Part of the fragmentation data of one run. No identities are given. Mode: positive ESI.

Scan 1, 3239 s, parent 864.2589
184.0447 / 22
185.0667 / 4
266.9529 / 6
281.0421 / 17
341.0113 / 11
355.0751 / 99
355.7738 / 5
371.0898 / 22
429.0999 / 25
445.1685 / 27
503.1361 / 29
519.1995 / 10
577.1157 / 20
593.1581 / 5
782.7479 / 23
799.0830 / 6
813.7682 / 6
815.1438 / 100
829.2905 / 36

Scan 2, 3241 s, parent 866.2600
281.0316 / 11
283.1110 / 7
355.1015 / 46
356.0315 / 23
357.1234 / 45
371.1194 / 9
373.1709 / 9
429.1279 / 12
430.1650 / 8
431.1706 / 17
445.1915 / 10
446.2314 / 7
447.1861 / 14
503.1653 / 11
504.2216 / 13
505.1350 / 25
521.2179 / 7
577.3042 / 7
579.1604 / 12
816.4126 / 19
817.2412 / 100
831.2672 / 38

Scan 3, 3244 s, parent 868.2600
283.0879 / 9
355.0969 / 30
356.1206 / 20
357.0465 / 48
358.0771 / 24
359.0593 / 17
372.3974 / 7
373.0905 / 13
431.1274 / 13
447.1051 / 10
448.0930 / 11
449.1020 / 8
504.0248 / 7
505.1394 / 16
506.1870 / 10
507.1139 / 7
522.3297 / 7
579.2009 / 8
683.6915 / 11
818.1937 / 11
819.2080 / 100
833.3461 / 41

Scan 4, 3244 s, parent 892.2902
221.1054 / 3
267.0038 / 11
281.0248 / 18
341.0571 / 13
355.0987 / 100
371.1515 / 23
429.1200 / 23
445.2419 / 19
503.1290 / 24
519.2530 / 7
577.2783 / 12
815.1740 / 54
829.2151 / 15
873.7164 / 3
874.6171 / 3

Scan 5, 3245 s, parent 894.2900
281.0729 / 13
283.1276 / 12
341.0661 / 21
355.1272 / 100
356.1351 / 65
357.0544 / 61
371.1714 / 27
373.1421 / 20
429.2115 / 18
430.1630 / 15
431.1173 / 24
445.2552 / 14
447.0792 / 20
503.2422 / 13
504.1630 / 11
505.1678 / 25
579.2848 / 14
816.4769 / 20
817.2395 / 95
831.3927 / 42
834.4351 / 11
876.6743 / 12

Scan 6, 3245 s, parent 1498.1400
124.9990 / 4
184.0721 / 100
185.0759 / 21
186.0766 / 11

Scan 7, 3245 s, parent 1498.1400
734.7921 / 18
735.7316 / 64
736.6743 / 99
737.6448 / 84
738.6963 / 20
749.7357 / 9
750.7359 / 10
751.8719 / 9
752.6228 / 5
760.6786 / 23
761.6908 / 67
762.6796 / 100
763.7020 / 69
764.6680 / 21
775.7814 / 13
776.6937 / 16
777.8152 / 12
919.7499 / 5
945.9750 / 7
946.8049 / 5
947.7675 / 6
1439.3348 / 12

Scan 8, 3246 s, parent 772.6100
184.0090 / 100
185.0006 / 21
185.9902 / 6
631.6652 / 7
649.5591 / 3
674.6318 / 4
713.5748 / 20
729.5122 / 32

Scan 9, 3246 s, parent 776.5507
184.0107 / 59
361.2834 / 7
364.2888 / 38
387.3207 / 38
388.2759 / 13
389.4307 / 6
390.2914 / 100
391.2725 / 6
392.3054 / 4
413.3277 / 21
416.2979 / 37
592.5631 / 3
593.5970 / 4
635.6035 / 18
716.5988 / 15
717.5947 / 12
758.6172 / 63

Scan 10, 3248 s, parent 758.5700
183.9996 / 100
574.5178 / 6
697.6508 / 4
698.5591 / 46
699.5210 / 24

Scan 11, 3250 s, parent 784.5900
184.0210 / 47
184.9973 / 4
599.5889 / 3
600.5557 / 15
601.5763 / 9
643.6342 / 4
723.5648 / 9
724.5735 / 100
725.5320 / 64
726.2294 / 3
766.7196 / 5

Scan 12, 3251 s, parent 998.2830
266.9476 / 5
281.0469 / 21
325.0841 / 5
341.0845 / 8
355.0330 / 32
371.0814 / 18
429.0505 / 45
445.1324 / 12
503.1034 / 31
519.1094 / 4
724.4257 / 3
947.0765 / 3
961.9603 / 9
963.1947 / 100

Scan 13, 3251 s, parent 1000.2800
223.0940 / 5
267.0230 / 10
281.1163 / 14
283.0002 / 7
318.0815 / 5
325.0052 / 5
342.1227 / 12
356.2031 / 10
357.1965 / 18
429.2172 / 25
430.2338 / 13
431.1069 / 46
445.2015 / 10
447.2026 / 10
503.2014 / 16
504.2376 / 17
505.1195 / 30
519.2289 / 6
962.8512 / 9
963.7183 / 16
964.6852 / 17
965.3447 / 100

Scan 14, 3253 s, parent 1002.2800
281.1683 / 7
282.0910 / 7
343.0533 / 8
355.1245 / 7
357.0849 / 11
373.2461 / 7
374.2335 / 6
430.2345 / 16
431.1975 / 25
432.1934 / 11
433.1002 / 7
446.3303 / 6
447.2429 / 10
503.3082 / 8
504.1827 / 6
505.2639 / 22
506.2378 / 6
507.1815 / 14
523.3749 / 7
760.9073 / 9
966.4062 / 32
967.3162 / 100

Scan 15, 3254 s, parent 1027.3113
267.1531 / 26
281.1058 / 54
282.1042 / 18
283.0974 / 15
341.0118 / 23
342.2117 / 11
355.2106 / 78
356.1304 / 22
357.8792 / 12
371.1456 / 39
372.2398 / 23
429.2550 / 53
430.2196 / 39
431.1962 / 52
445.0430 / 38
446.1867 / 14
503.1384 / 60
504.1988 / 29
505.2386 / 50
519.3154 / 13
964.1473 / 23
965.2681 / 100

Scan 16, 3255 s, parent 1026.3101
221.0858 / 4
249.0007 / 5
251.0063 / 4
267.1176 / 12
281.1214 / 39
294.9653 / 5
297.1608 / 4
325.0109 / 5
341.0468 / 39
355.1687 / 84
369.1705 / 8
371.1405 / 34
415.1351 / 8
429.0999 / 100
429.8466 / 4
445.1843 / 26
503.1451 / 94
519.1830 / 10
593.3037 / 4
725.1188 / 10
962.5212 / 11
963.3894 / 43

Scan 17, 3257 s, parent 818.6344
184.0128 / 14
633.6873 / 9
677.5933 / 74
678.2506 / 5
759.9554 / 6
760.7030 / 100
800.6804 / 7

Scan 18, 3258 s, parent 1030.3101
269.0646 / 21
281.1225 / 41
282.0788 / 31
285.1119 / 34
355.1736 / 39
356.1623 / 48
357.1559 / 51
372.2763 / 26
429.1650 / 66
430.2179 / 27
431.2680 / 78
432.3649 / 73
433.2225 / 25
504.2339 / 55
505.0778 / 60
506.4943 / 34
507.1767 / 24
519.3102 / 24
951.3051 / 22
967.2972 / 100
1012.1375 / 41
1012.9882 / 20

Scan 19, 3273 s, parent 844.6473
184.0570 / 18
659.7734 / 34
703.6505 / 100
784.6698 / 5
785.5868 / 10
786.7104 / 12
826.6639 / 24
827.8408 / 3

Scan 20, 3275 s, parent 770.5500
184.0307 / 28
627.6372 / 9
628.6487 / 19
629.5763 / 100
630.1901 / 5

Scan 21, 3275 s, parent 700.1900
206.9646 / 6
237.0007 / 100
237.8764 / 3
311.0229 / 15
337.3161 / 5
355.0913 / 7
364.2258 / 18
385.1037 / 6
429.0956 / 4
682.4025 / 5

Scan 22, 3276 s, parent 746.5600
184.0056 / 71
184.9010 / 7
577.5765 / 17
603.5874 / 8
604.6620 / 12
605.6167 / 100
703.5399 / 17

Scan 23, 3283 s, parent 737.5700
184.0722 / 100
185.0759 / 36
186.0766 / 28
187.0798 / 3

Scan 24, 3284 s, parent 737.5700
184.0448 / 100
184.9941 / 41
186.0239 / 31
187.0199 / 5

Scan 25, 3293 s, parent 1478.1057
718.7778 / 7
720.7042 / 59
732.6481 / 28
734.5878 / 100
735.7000 / 31
736.6704 / 9
737.6544 / 6
744.7854 / 22
745.6975 / 44
746.6851 / 89
748.7120 / 60
749.7088 / 13
760.6705 / 63
761.7166 / 12
774.8298 / 12
916.9153 / 6
917.7826 / 25
918.7804 / 31
931.8706 / 10
943.7683 / 6
945.8553 / 5
1421.2822 / 19

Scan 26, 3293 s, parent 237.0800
116.9675 / 100
134.9780 / 9
195.0349 / 55
237.0783 / 12

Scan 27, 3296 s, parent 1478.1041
648.5120 / 3
692.6583 / 6
717.5449 / 6
718.6248 / 25
732.6030 / 12
734.6211 / 54
735.6833 / 4
744.6934 / 100
745.7601 / 7
748.5743 / 4
758.6887 / 14
760.1097 / 4
760.7592 / 9
772.7067 / 5
774.6767 / 8
786.6616 / 10
810.8585 / 5
884.7953 / 6
917.6117 / 27
927.8336 / 4
943.7773 / 6
1419.2041 / 12

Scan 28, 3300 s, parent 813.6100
124.9991 / 8
184.0722 / 100
185.0759 / 20
186.0765 / 11

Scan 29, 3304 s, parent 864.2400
184.0209 / 100
185.0146 / 19
262.1062 / 17
355.0269 / 18
356.1622 / 4
371.1049 / 5
373.2139 / 4
429.1473 / 3
431.1804 / 3
445.1228 / 9
447.2912 / 5
503.1765 / 4
577.4043 / 4
678.5889 / 10
679.6506 / 6
782.7106 / 40
804.5106 / 13
805.6290 / 7
815.3373 / 9
828.8845 / 4
845.7240 / 5
846.5358 / 9

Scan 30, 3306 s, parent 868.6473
184.0084 / 4
409.9683 / 6
497.0580 / 4
502.4114 / 13
506.4001 / 11
518.4481 / 6
584.3820 / 5
603.5477 / 4
609.2753 / 3
682.7777 / 10
683.6455 / 95
685.6635 / 4
727.7372 / 5
770.7622 / 3
787.8011 / 3
808.6593 / 22
809.6628 / 52
810.7700 / 100
818.9792 / 3
832.6550 / 5
850.7502 / 56
851.7268 / 7

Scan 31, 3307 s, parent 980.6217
233.2057 / 15
248.9796 / 17
281.1335 / 55
309.2472 / 17
341.0310 / 41
355.1208 / 61
429.2053 / 33
503.1204 / 43
619.8922 / 42
623.6998 / 39
631.5521 / 15
635.6276 / 49
726.5913 / 30
770.7697 / 16
786.8850 / 20
801.0011 / 27
818.8159 / 22
877.6729 / 18
920.8781 / 21
921.8770 / 41
962.9282 / 100
963.7363 / 15

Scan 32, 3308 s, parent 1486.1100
577.6466 / 16
676.5963 / 21
734.8784 / 12
735.7646 / 43
736.6935 / 100
737.7455 / 55
738.6995 / 39
748.7849 / 21
749.7751 / 44
750.7485 / 43
751.5385 / 24
752.6799 / 50
763.8838 / 25
764.8109 / 60
861.9598 / 11
921.9323 / 39
934.6804 / 13
1082.7714 / 10
1257.6589 / 10
1427.1528 / 17
1442.3468 / 11
1451.5514 / 38

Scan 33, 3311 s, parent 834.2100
184.0416 / 37
266.9835 / 10
281.0541 / 5
341.0305 / 11
355.0732 / 30
371.0892 / 39
429.0838 / 31
445.1059 / 23
447.0426 / 5
649.5449 / 6
650.5653 / 15
651.6548 / 10
773.6155 / 11
774.5797 / 100
775.5867 / 53
816.7051 / 4

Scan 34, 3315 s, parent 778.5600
184.0320 / 6
385.2870 / 17
386.2914 / 32
387.2913 / 24
389.3638 / 15
390.2928 / 35
392.2993 / 72
393.2871 / 100
394.3049 / 52
637.5836 / 14
759.6578 / 8
760.6219 / 53

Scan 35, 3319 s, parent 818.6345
184.0055 / 90
550.3326 / 4
632.6779 / 3
633.6494 / 54
635.5472 / 4
676.6508 / 15
677.6566 / 100
678.6884 / 5
695.7004 / 3
758.6552 / 22
759.6475 / 77
760.6622 / 82
774.6689 / 16
775.6439 / 10
799.7867 / 6
800.6782 / 54
801.6980 / 4

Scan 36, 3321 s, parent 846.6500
183.9722 / 100
568.3889 / 9
661.6334 / 37
663.6262 / 11
705.6484 / 77
786.9493 / 21
787.6204 / 38
788.6917 / 9
803.6409 / 6
828.7299 / 24

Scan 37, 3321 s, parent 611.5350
221.0324 / 7
255.2563 / 12
256.2750 / 5
277.2572 / 7
279.2241 / 93
281.1451 / 7
283.1956 / 85
284.2993 / 33
311.2689 / 20
312.3424 / 7
313.2099 / 6
355.0382 / 67
356.0422 / 100
357.0424 / 44
371.1640 / 7
372.1357 / 6
537.6079 / 5
575.5911 / 7
578.1290 / 6
579.1876 / 5
593.6092 / 37
594.3233 / 9

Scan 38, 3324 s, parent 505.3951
114.9114 / 31
156.8095 / 25
163.0142 / 43
173.1264 / 30
181.0255 / 40
184.0726 / 64
266.2831 / 57
267.2863 / 77
407.4454 / 29
447.2844 / 100
456.3246 / 32

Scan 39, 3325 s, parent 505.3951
151.1674 / 9
184.0352 / 9
221.2394 / 6
267.2644 / 7
282.1412 / 6
283.1300 / 18
299.2339 / 6
391.6636 / 7
407.3427 / 6
411.3495 / 6
417.3076 / 19
442.3680 / 14
446.3484 / 9
447.4077 / 93
459.4502 / 8
460.2835 / 25
469.4576 / 7
486.7653 / 18
487.4772 / 100
488.4493 / 23
489.1802 / 5
497.0906 / 14

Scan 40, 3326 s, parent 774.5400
184.0615 / 23
385.2978 / 5
386.2651 / 8
390.3119 / 17
509.3532 / 4
633.6257 / 13
649.6102 / 3
651.6151 / 8
731.5654 / 100
756.6617 / 4

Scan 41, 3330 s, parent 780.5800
183.9803 / 6
387.2595 / 3
389.3029 / 18
390.2918 / 90
391.2781 / 100
392.2665 / 45
393.3115 / 7
394.3079 / 8
395.3584 / 6
597.6128 / 8
639.5906 / 8
720.5690 / 4
721.5471 / 50
761.5979 / 7
762.6371 / 41

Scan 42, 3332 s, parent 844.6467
184.0471 / 4
503.3492 / 3
516.9120 / 3
659.7703 / 55
703.7897 / 9
781.8630 / 3
785.6667 / 13
786.7128 / 100
826.7477 / 11

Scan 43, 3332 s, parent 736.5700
124.9991 / 3
184.0722 / 100
185.0758 / 25
186.0765 / 10

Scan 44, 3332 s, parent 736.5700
183.9836 / 100
184.9774 / 31
185.9986 / 14

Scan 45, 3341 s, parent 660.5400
312.2270 / 5
313.2378 / 22
314.2374 / 31
315.2466 / 16
337.2881 / 4
363.2679 / 5
386.2767 / 4
387.3335 / 3
625.5975 / 16
642.6047 / 3
643.5885 / 100

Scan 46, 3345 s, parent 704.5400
184.0722 / 100
185.0760 / 10
313.2717 / 8
314.2753 / 11
315.2784 / 6
339.2878 / 37
340.2912 / 61
341.2937 / 41
364.2588 / 7
365.2625 / 10
366.2652 / 6

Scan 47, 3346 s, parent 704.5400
184.0515 / 17
314.2971 / 4
339.3246 / 17
340.3155 / 29
341.2877 / 20
364.2809 / 67
365.2843 / 100
366.2558 / 61
390.3008 / 11
391.3112 / 19
392.3141 / 14
686.6491 / 44

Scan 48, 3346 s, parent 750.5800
184.0062 / 98
185.0092 / 28
186.0150 / 10
361.2336 / 20
364.2730 / 100
365.3357 / 8
386.3615 / 3
387.2772 / 32
390.2762 / 100
392.3154 / 7
609.5598 / 14
626.5924 / 39
691.5806 / 3
732.5580 / 29

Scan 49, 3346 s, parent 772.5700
120.9656 / 6
146.9809 / 10
164.0074 / 4
184.0722 / 100
185.0758 / 10
186.0767 / 4
567.5162 / 3
589.5059 / 5
631.4968 / 5
729.4789 / 3

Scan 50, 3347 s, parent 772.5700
184.0232 / 31
185.0599 / 5
603.5880 / 8
629.6256 / 10
630.6389 / 15
631.5901 / 100
632.3088 / 4
712.5834 / 21
713.5306 / 21
729.6044 / 8

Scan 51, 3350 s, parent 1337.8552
374.1906 / 14
550.3992 / 37
558.6533 / 18
735.7549 / 18
758.8166 / 17
783.9149 / 20
786.7595 / 42
802.6816 / 19
811.8710 / 30
824.5591 / 23
828.5503 / 24
856.9542 / 36
860.0277 / 29
934.9049 / 16
969.8790 / 24
971.7540 / 100
972.9890 / 20
1024.0876 / 31
1065.8002 / 24
1070.5970 / 14
1319.0688 / 36
1320.1040 / 60

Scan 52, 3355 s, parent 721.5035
184.0720 / 100
185.0757 / 26
186.0764 / 14

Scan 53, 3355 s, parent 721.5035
184.0125 / 100
185.0131 / 29
185.9683 / 15
479.4874 / 4
480.5039 / 5
552.5837 / 7
580.6079 / 7
597.6084 / 3

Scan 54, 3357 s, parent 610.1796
149.0440 / 16
167.0544 / 4
221.0831 / 28
239.0935 / 14
266.9974 / 5
281.0497 / 16
285.0081 / 30
299.0602 / 19
344.9745 / 5
355.0678 / 100
400.9826 / 12
415.0345 / 10
418.9931 / 7

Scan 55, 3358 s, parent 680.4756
184.0789 / 26
341.4090 / 13
342.3075 / 17
365.3950 / 11
424.4207 / 9
441.3041 / 10
535.5978 / 13
537.7751 / 12
538.8871 / 14
539.6807 / 35
561.6263 / 16
583.6315 / 19
599.7409 / 8
617.5729 / 30
624.4048 / 28
625.4709 / 7
634.7863 / 6
635.7377 / 26
644.6854 / 6
645.7186 / 7
662.5656 / 100
663.5835 / 49

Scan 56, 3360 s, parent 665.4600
440.2018 / 3
441.2078 / 5
495.2632 / 9
496.2661 / 51
497.2697 / 69
551.3229 / 4
552.3289 / 44
553.3323 / 100
608.3906 / 10
609.3939 / 50

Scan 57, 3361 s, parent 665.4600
552.4143 / 7
553.3798 / 14
608.5297 / 27
609.4208 / 100
610.0700 / 6

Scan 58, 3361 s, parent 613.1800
149.0439 / 37
221.0827 / 39
222.0831 / 23
223.0799 / 23
239.0938 / 17
281.0497 / 14
282.0497 / 16
285.0080 / 32
286.0078 / 31
287.0048 / 35
288.0056 / 16
299.0599 / 17
300.0606 / 19
301.0573 / 17
302.0576 / 13
355.0677 / 44
356.0682 / 83
357.0655 / 97
358.0658 / 100
403.9805 / 18
418.0322 / 16
421.9907 / 13

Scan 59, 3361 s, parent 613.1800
221.0708 / 5
222.0736 / 4
223.0461 / 4
281.0307 / 4
282.0392 / 5
283.0219 / 5
355.1012 / 36
356.1161 / 74
357.0974 / 100
358.0841 / 89
372.1282 / 4
373.0991 / 5
374.1000 / 6
580.1776 / 14
596.2245 / 6

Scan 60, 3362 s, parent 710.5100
292.2982 / 13
495.2609 / 3
496.2665 / 13
497.2696 / 15
551.3247 / 4
552.3288 / 35
553.3321 / 67
608.3908 / 33
609.3940 / 100
664.4525 / 6
665.4563 / 57

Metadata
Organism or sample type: Mus musculus
Acquired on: LTQ Orbitrap Velos
Material: lung
Time: 7 days
Method: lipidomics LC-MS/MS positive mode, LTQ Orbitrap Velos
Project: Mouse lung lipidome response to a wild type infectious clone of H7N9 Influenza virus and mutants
